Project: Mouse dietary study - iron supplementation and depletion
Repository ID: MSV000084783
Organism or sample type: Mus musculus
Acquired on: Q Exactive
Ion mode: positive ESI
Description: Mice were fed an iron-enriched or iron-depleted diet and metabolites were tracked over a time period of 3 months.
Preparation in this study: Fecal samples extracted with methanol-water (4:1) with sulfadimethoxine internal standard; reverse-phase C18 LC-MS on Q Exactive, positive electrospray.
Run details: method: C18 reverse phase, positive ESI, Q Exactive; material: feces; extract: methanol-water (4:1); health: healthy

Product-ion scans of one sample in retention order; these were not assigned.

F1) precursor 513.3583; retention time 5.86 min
Major [40-100%] at m/z 513.3554.
Moderate [10-40%] at m/z 495.3434 / 477.3338.
Minor [0-10%] at m/z 459.3242 / 293.2239 / 365.2453 / 309.2185 / 467.2401 / 323.2346 / 267.0924 / 379.2605 / 395.2561 / 237.1613 / 349.1716 / 291.2074 / 191.1547 / 477.3967 / 279.2073.

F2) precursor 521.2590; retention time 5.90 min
Major [40-100%] at m/z 378.1538 / 243.0880.
Moderate [10-40%] at m/z 521.2560.
Minor [0-10%] at m/z 89.0605 / 244.0956 / 503.3209 / 360.1450 / 353.2497 / 133.0610 / 261.0397 / 453.2639 / 175.1490.

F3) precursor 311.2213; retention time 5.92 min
Major [40-100%] at m/z 293.2125 / 275.2005.
Moderate [10-40%] at m/z 95.0862 / 81.0705 / 109.1016 / 151.1121 / 139.1119 / 161.0959 / 179.1063 / 121.1015 / 159.1169 / 99.0811 / 93.0706 / 119.0859 / 105.0704 / 83.0863 / 257.1907 / 149.0962.

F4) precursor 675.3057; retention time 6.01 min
Major [40-100%] at m/z 180.1021 / 383.1276.
Moderate [10-40%] at m/z 470.2653.
Minor [0-10%] at m/z 345.1805 / 305.1863 / 179.0944 / 122.0604 / 204.0329.

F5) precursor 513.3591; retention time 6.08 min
Major [40-100%] at m/z 395.2546 / 495.3450.
Moderate [10-40%] at m/z 513.3625 / 377.2445 / 477.3332 / 323.2336 / 467.2366.
Minor [0-10%] at m/z 359.2345 / 459.3227 / 305.2216 / 187.1446 / 379.2595 / 365.2435.

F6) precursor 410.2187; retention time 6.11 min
Major [40-100%] at m/z 277.2166 / 295.2275 / 173.1177.
Moderate [10-40%] at m/z 155.1067 / 293.2120 / 190.1439 / 95.0860 / 81.0704 / 93.0703 / 109.1015 / 189.1124 / 161.1327 / 125.0963 / 135.1171 / 195.1378 / 149.1329 / 99.0810 / 392.2046.

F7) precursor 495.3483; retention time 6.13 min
Major [40-100%] at m/z 495.3455 / 477.3344.
Moderate [10-40%] at m/z 293.2227.
Minor [0-10%] at m/z 459.3241 / 275.2137 / 277.1934 / 237.1610 / 323.2335 / 477.2398 / 307.2404 / 109.1015 / 209.0827 / 389.2343 / 149.0966 / 431.3398 / 477.2560 / 293.2490.

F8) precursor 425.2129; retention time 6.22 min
Major [40-100%] at m/z 335.2194.
Moderate [10-40%] at m/z 353.2293 / 195.0996 / 317.2084 / 425.2113.
Minor [0-10%] at m/z 363.2145 / 407.2015 / 90.9772 / 371.2612 / 220.9346 / 235.1293 / 95.0862 / 389.2667 / 301.2150 / 319.2244 / 381.2244 / 81.0705 / 288.9217.

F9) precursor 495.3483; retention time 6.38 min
Major [40-100%] at m/z 495.3450 / 477.3341.
Moderate [10-40%] at m/z 459.3250.
Minor [0-10%] at m/z 365.2462 / 237.1609 / 293.2227 / 305.2245 / 477.2595 / 323.2343 / 107.0861 / 311.7561 / 319.2400 / 133.1013 / 411.2451 / 441.3121 / 95.0862 / 351.1234 / 81.0707.

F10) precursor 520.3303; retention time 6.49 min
Major [40-100%] at m/z 348.2173 / 362.2328 / 520.3325.
Moderate [10-40%] at m/z 344.2223 / 330.2065 / 248.1283 / 89.0603.
Minor [0-10%] at m/z 133.0860 / 230.1180 / 312.1952 / 326.2127 / 502.3289 / 220.1340 / 302.2121 / 503.3033 / 208.1337 / 93.0712.

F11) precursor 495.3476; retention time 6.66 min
Major [40-100%] at m/z 495.3467.
Moderate [10-40%] at m/z 477.3336.
Minor [0-10%] at m/z 264.1976 / 459.3255 / 192.1399 / 477.2662 / 81.0711 / 427.2646 / 293.2217 / 379.2641 / 122.0980 / 377.2466 / 139.1116 / 325.2534 / 424.4542 / 131.1133 / 437.1571 / 183.1167.

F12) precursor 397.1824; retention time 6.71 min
Major [40-100%] at m/z 397.1823.
Moderate [10-40%] at m/z 211.0944 / 197.0788 / 181.0838.
Minor [0-10%] at m/z 195.0994 / 379.2286 / 227.0892 / 344.2314 / 241.1046 / 270.1927 / 225.1286 / 179.1046 / 224.1257 / 165.0891 / 253.1801 / 95.0862 / 353.2311 / 315.1942.

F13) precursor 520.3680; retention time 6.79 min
Major [40-100%] at m/z 208.1335.
Moderate [10-40%] at m/z 190.1229 / 520.3700.
Minor [0-10%] at m/z 89.0604 / 125.0963 / 97.1018 / 133.0854 / 348.2197.

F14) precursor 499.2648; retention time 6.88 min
Major [40-100%] at m/z 453.2594 / 431.2772.
Moderate [10-40%] at m/z 90.9773.
Minor [0-10%] at m/z 119.0857 / 435.2464 / 99.0810 / 147.1170 / 83.0860 / 107.0862 / 95.0860 / 133.1016 / 481.2910 / 128.1073 / 109.1018 / 121.1012 / 105.8560 / 237.1483.

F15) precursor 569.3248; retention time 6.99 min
Major [40-100%] at m/z 569.3173.
Moderate [10-40%] at m/z 351.2152 / 241.1057.
Minor [0-10%] at m/z 257.0992 / 335.2222 / 551.3702 / 297.1685 / 195.0997 / 533.2993 / 551.3025 / 81.0708 / 563.8746 / 293.2134 / 158.1338.

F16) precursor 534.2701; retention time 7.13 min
Major [40-100%] at m/z 465.2529 / 447.2420.
Moderate [10-40%] at m/z 429.2315 / 511.2600 / 493.2468 / 222.1491.
Minor [0-10%] at m/z 362.2328 / 411.2211 / 483.2646 / 290.2119 / 204.1384 / 488.2682 / 516.2935 / 393.2094.

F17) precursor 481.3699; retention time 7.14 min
Major [40-100%] at m/z 463.3558.
Moderate [10-40%] at m/z 445.3472 / 365.2435.
Minor [0-10%] at m/z 173.1289 / 95.0863 / 81.0706 / 293.2170 / 99.0811 / 463.2541 / 105.0706 / 107.0862 / 145.1019 / 125.0965 / 323.2343 / 237.1595 / 291.2141 / 123.0809 / 189.1114.

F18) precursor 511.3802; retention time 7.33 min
Major [40-100%] at m/z 511.3762.
Moderate [10-40%] at m/z 493.3651 / 475.3533.
Minor [0-10%] at m/z 307.2381 / 237.1605 / 293.2228 / 461.3384 / 393.2760 / 289.2272 / 191.1548 / 379.2574 / 275.2124 / 247.2185 / 323.2342 / 443.3273 / 81.0705 / 79.0550 / 361.2524.

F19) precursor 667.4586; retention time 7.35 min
Major [40-100%] at m/z 667.4548.
Moderate [10-40%] at m/z 339.2285 / 321.2175.
Minor [0-10%] at m/z 649.4404 / 303.2084 / 355.2250 / 323.2334 / 237.1624 / 337.2144 / 241.8178 / 592.4808 / 415.0657 / 98.9244.

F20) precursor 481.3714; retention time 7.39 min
Major [40-100%] at m/z 481.3655 / 463.3543.
Minor [0-10%] at m/z 445.3459 / 237.1604 / 321.2547 / 81.0707 / 95.0863 / 335.1898 / 191.1557 / 309.2548 / 125.0965 / 79.0551.

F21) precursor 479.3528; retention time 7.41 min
Major [40-100%] at m/z 461.3386 / 479.3459.
Minor [0-10%] at m/z 443.3302.

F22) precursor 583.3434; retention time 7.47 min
Major [40-100%] at m/z 271.1156 / 335.2197 / 583.3445.
Minor [0-10%] at m/z 209.1153 / 317.2102 / 565.3395 / 95.0862 / 133.1014 / 93.0708.

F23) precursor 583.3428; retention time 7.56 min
Major [40-100%] at m/z 271.1155 / 583.3459 / 335.2196.
Moderate [10-40%] at m/z 209.1153.
Minor [0-10%] at m/z 565.3463 / 317.2101 / 135.0805 / 193.1232 / 279.1546 / 135.1167 / 81.0706 / 125.0964 / 555.2160 / 99.0813 / 97.0652 / 378.2339 / 294.2153 / 365.2002.

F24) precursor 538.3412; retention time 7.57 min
Major [40-100%] at m/z 538.3372.
Moderate [10-40%] at m/z 520.3260 / 210.1104.
Minor [0-10%] at m/z 351.2173 / 502.3241 / 151.1127 / 194.1181 / 350.1954 / 81.0707 / 368.2459 / 332.2253 / 233.1170 / 378.0219 / 135.1178 / 190.1638 / 93.0708 / 133.1019 / 159.1188.

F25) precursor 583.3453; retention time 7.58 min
Major [40-100%] at m/z 583.3391 / 271.1157 / 335.2196.
Minor [0-10%] at m/z 209.1158 / 565.3276 / 81.0705 / 547.3344 / 225.1104 / 123.0807 / 125.0961 / 459.3250 / 317.2140 / 255.1728 / 83.0860 / 154.1240 / 273.8455 / 109.1018 / 137.0968.

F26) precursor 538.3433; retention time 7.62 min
Major [40-100%] at m/z 538.3416 / 520.3257.
Moderate [10-40%] at m/z 210.1103 / 364.2088.
Minor [0-10%] at m/z 351.2150 / 333.2060 / 81.0705 / 125.0963 / 293.2111 / 151.1129 / 139.1115 / 109.1020 / 194.1178 / 193.1229 / 459.8222 / 91.9257 / 476.9906 / 149.0963.

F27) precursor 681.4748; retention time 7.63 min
Major [40-100%] at m/z 681.4695.
Moderate [10-40%] at m/z 353.2440 / 335.2331.
Minor [0-10%] at m/z 317.2242 / 663.4540 / 369.2374 / 289.2274 / 109.1024 / 552.4399 / 474.7255 / 341.0611 / 81.0145 / 81.0707 / 84.0603.

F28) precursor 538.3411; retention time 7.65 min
Major [40-100%] at m/z 538.3384 / 520.3263.
Moderate [10-40%] at m/z 210.1103.
Minor [0-10%] at m/z 351.2154 / 364.2103 / 333.2043 / 293.2120 / 95.0863 / 125.0967 / 155.1071 / 190.0122 / 472.1752 / 340.1499 / 99.0813 / 133.1012 / 208.1628 / 504.7905 / 458.3306.

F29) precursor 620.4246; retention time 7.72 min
Major [40-100%] at m/z 462.3220 / 620.4232 / 448.3069.
Moderate [10-40%] at m/z 444.3112 / 430.2960.
Minor [0-10%] at m/z 426.3009 / 308.2223 / 290.2119 / 293.2108 / 255.1236 / 277.2166.

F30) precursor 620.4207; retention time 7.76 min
Major [40-100%] at m/z 462.3222 / 448.3064 / 620.4200.
Moderate [10-40%] at m/z 444.3113 / 430.2960.
Minor [0-10%] at m/z 426.3004 / 412.2861 / 290.2130 / 308.2213.

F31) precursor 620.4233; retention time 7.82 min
Major [40-100%] at m/z 448.3062 / 462.3221 / 620.4221.
Moderate [10-40%] at m/z 430.2958 / 444.3110.
Minor [0-10%] at m/z 308.2210 / 412.2858 / 290.2114 / 426.3008.

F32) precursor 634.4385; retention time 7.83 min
Major [40-100%] at m/z 462.3221.
Moderate [10-40%] at m/z 634.4359 / 444.3113.
Minor [0-10%] at m/z 290.2114 / 426.2997 / 362.2319 / 272.1996.

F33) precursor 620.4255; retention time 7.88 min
Major [40-100%] at m/z 462.3222.
Moderate [10-40%] at m/z 308.2222 / 448.3074 / 620.4293 / 444.3115 / 430.2947.
Minor [0-10%] at m/z 290.2110 / 426.3011 / 189.1120 / 412.2838.

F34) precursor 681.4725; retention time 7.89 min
Major [40-100%] at m/z 681.4692.
Moderate [10-40%] at m/z 353.2443 / 335.2334.
Minor [0-10%] at m/z 317.2232 / 125.0971 / 293.2125 / 663.4503 / 579.1504 / 342.6789 / 339.2292 / 91.0550 / 449.8315 / 183.0228 / 363.0186 / 107.0864 / 372.7564 / 459.2915 / 93.0706.

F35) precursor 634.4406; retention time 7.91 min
Major [40-100%] at m/z 462.3222 / 634.4369.
Moderate [10-40%] at m/z 444.3112.
Minor [0-10%] at m/z 304.2267 / 426.2990 / 294.2061 / 286.2175 / 276.1964 / 290.2134 / 318.2078.

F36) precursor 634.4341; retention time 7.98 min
Major [40-100%] at m/z 462.3220.
Moderate [10-40%] at m/z 634.4343 / 444.3113.
Minor [0-10%] at m/z 426.3007.

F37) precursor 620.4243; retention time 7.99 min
Major [40-100%] at m/z 448.3062.
Moderate [10-40%] at m/z 308.2222 / 620.4242 / 430.2960.
Minor [0-10%] at m/z 462.3205 / 290.2110 / 444.3091 / 205.1461.

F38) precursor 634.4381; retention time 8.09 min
Major [40-100%] at m/z 462.3221.
Moderate [10-40%] at m/z 634.4370 / 444.3120.
Minor [0-10%] at m/z 426.3026 / 322.2405.

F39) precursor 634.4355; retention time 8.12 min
Major [40-100%] at m/z 462.3220.
Moderate [10-40%] at m/z 634.4349 / 444.3116.
Minor [0-10%] at m/z 426.3004.

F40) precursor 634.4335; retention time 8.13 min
Major [40-100%] at m/z 462.3220.
Moderate [10-40%] at m/z 634.4343 / 444.3115.
Minor [0-10%] at m/z 426.3009.

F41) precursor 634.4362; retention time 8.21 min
Major [40-100%] at m/z 462.3218.
Moderate [10-40%] at m/z 634.4365 / 444.3112.
Minor [0-10%] at m/z 426.3004.

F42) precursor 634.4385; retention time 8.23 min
Major [40-100%] at m/z 462.3219.
Moderate [10-40%] at m/z 634.4400 / 444.3112.
Minor [0-10%] at m/z 426.3008 / 461.3074 / 322.2419.

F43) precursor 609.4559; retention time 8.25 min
Major [40-100%] at m/z 609.4510.
Moderate [10-40%] at m/z 281.2226 / 263.2121.
Minor [0-10%] at m/z 353.2336 / 235.2186 / 591.4473 / 99.0810 / 281.1394 / 81.0707 / 107.0866 / 335.2199 / 95.0865 / 200.9523 / 476.7526 / 369.9125 / 248.1699.

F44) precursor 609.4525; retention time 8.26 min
Major [40-100%] at m/z 609.4503.
Moderate [10-40%] at m/z 281.2226 / 263.2120.
Minor [0-10%] at m/z 591.4407 / 335.2184 / 235.2184 / 200.9524 / 353.2284 / 95.0859.

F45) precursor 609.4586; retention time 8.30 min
Major [40-100%] at m/z 609.4525.
Moderate [10-40%] at m/z 281.2227 / 263.2119.
Minor [0-10%] at m/z 353.2295 / 89.0605 / 281.1357 / 357.2358 / 591.3509 / 591.4409 / 95.0863 / 200.9520 / 230.9850.

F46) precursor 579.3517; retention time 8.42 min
Major [40-100%] at m/z 579.3467.
Moderate [10-40%] at m/z 561.3454 / 267.2072.
Minor [0-10%] at m/z 267.1211 / 561.4197 / 419.2432 / 275.1996 / 376.8329 / 91.9191 / 186.8352 / 79.9699.

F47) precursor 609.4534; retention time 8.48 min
Major [40-100%] at m/z 609.4507 / 281.2227.
Moderate [10-40%] at m/z 263.2121.
Minor [0-10%] at m/z 193.1233 / 200.9527 / 81.0343 / 83.0865 / 591.4432 / 81.0708 / 89.0606 / 125.0968.

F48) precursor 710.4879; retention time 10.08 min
Major [40-100%] at m/z 710.4918.
Moderate [10-40%] at m/z 95.0862 / 81.0707.
Minor [0-10%] at m/z 293.2107 / 277.2170 / 307.2277 / 692.4368 / 93.0706 / 99.0811 / 139.1122 / 151.1126 / 125.0961 / 137.0974 / 83.0861 / 435.8783 / 78.0100 / 121.1017 / 84.0931.

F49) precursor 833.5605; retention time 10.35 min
Major [40-100%] at m/z 815.5435 / 81.0706 / 507.3264 / 293.2094 / 95.0860 / 93.0704 / 83.0860 / 349.2388 / 79.0552 / 598.0290 / 261.1269 / 107.0861 / 398.4598 / 227.1491 / 682.4676 / 146.9809.

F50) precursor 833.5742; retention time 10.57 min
Major [40-100%] at m/z 833.5718.
Moderate [10-40%] at m/z 445.3293 / 349.2345.
Minor [0-10%] at m/z 463.3373 / 95.0862 / 81.0706 / 307.2296 / 79.0547 / 121.1017 / 815.5506 / 489.3183 / 125.0964 / 419.9842 / 448.1157 / 638.4329 / 97.1021 / 225.9640 / 147.1164.

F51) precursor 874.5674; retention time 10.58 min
Major [40-100%] at m/z 874.5720.
Moderate [10-40%] at m/z 95.0861 / 277.2168 / 81.0705 / 121.1015.
Minor [0-10%] at m/z 295.2248 / 193.1222 / 151.1131 / 109.1018 / 137.0963 / 97.1018 / 155.1072 / 153.0901 / 697.6729 / 293.2098 / 147.1174 / 151.9812 / 430.3038.

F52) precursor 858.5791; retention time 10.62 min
Major [40-100%] at m/z 858.5692.
Moderate [10-40%] at m/z 277.2169 / 81.0706 / 293.2117 / 95.0861.
Minor [0-10%] at m/z 840.5542 / 125.0964 / 151.1121 / 97.1021 / 173.1175 / 93.0706 / 189.1121 / 99.0813 / 107.0861 / 109.1011 / 203.1268 / 309.2445 / 83.0861.

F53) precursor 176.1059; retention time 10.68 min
Major [40-100%] at m/z 135.0794 / 134.0716 / 176.1060.
Moderate [10-40%] at m/z 94.0532.
Minor [0-10%] at m/z 82.0533 / 153.0899 / 108.0688 / 93.0454 / 95.0610 / 109.0401 / 136.0746.

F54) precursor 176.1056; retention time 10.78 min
Major [40-100%] at m/z 135.0792 / 134.0715 / 176.1059.
Moderate [10-40%] at m/z 94.0531.
Minor [0-10%] at m/z 82.0532 / 108.0687 / 93.0453 / 153.0898 / 95.0609 / 109.0401.

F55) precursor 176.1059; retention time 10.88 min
Major [40-100%] at m/z 135.0792 / 134.0715 / 176.1059.
Moderate [10-40%] at m/z 94.0531.
Minor [0-10%] at m/z 82.0532 / 108.0687 / 153.0897 / 93.0453 / 95.0609 / 109.0400.

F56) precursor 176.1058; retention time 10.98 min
Major [40-100%] at m/z 135.0792 / 134.0715 / 176.1058.
Moderate [10-40%] at m/z 94.0531.
Minor [0-10%] at m/z 82.0532 / 108.0686 / 153.0897 / 93.0453 / 95.0609 / 109.0400.

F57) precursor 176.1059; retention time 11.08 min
Major [40-100%] at m/z 135.0792 / 134.0715 / 176.1058.
Moderate [10-40%] at m/z 94.0531.
Minor [0-10%] at m/z 82.0532 / 108.0686 / 93.0453 / 153.0897 / 95.0609 / 109.0400.

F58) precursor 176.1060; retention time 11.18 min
Major [40-100%] at m/z 135.0793 / 134.0715 / 176.1059.
Moderate [10-40%] at m/z 94.0531.
Minor [0-10%] at m/z 82.0532 / 108.0687 / 93.0453 / 153.0898 / 95.0609 / 109.0401.

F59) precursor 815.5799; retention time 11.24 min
Major [40-100%] at m/z 815.5882 / 237.0374.
Moderate [10-40%] at m/z 503.3346 / 335.2200.
Minor [0-10%] at m/z 358.4297 / 349.2325 / 81.0705 / 221.9529 / 159.0984.

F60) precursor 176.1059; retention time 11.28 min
Major [40-100%] at m/z 135.0793 / 134.0715 / 176.1059.
Moderate [10-40%] at m/z 94.0531.
Minor [0-10%] at m/z 82.0532 / 108.0687 / 93.0453 / 153.0898 / 95.0610 / 109.0401.
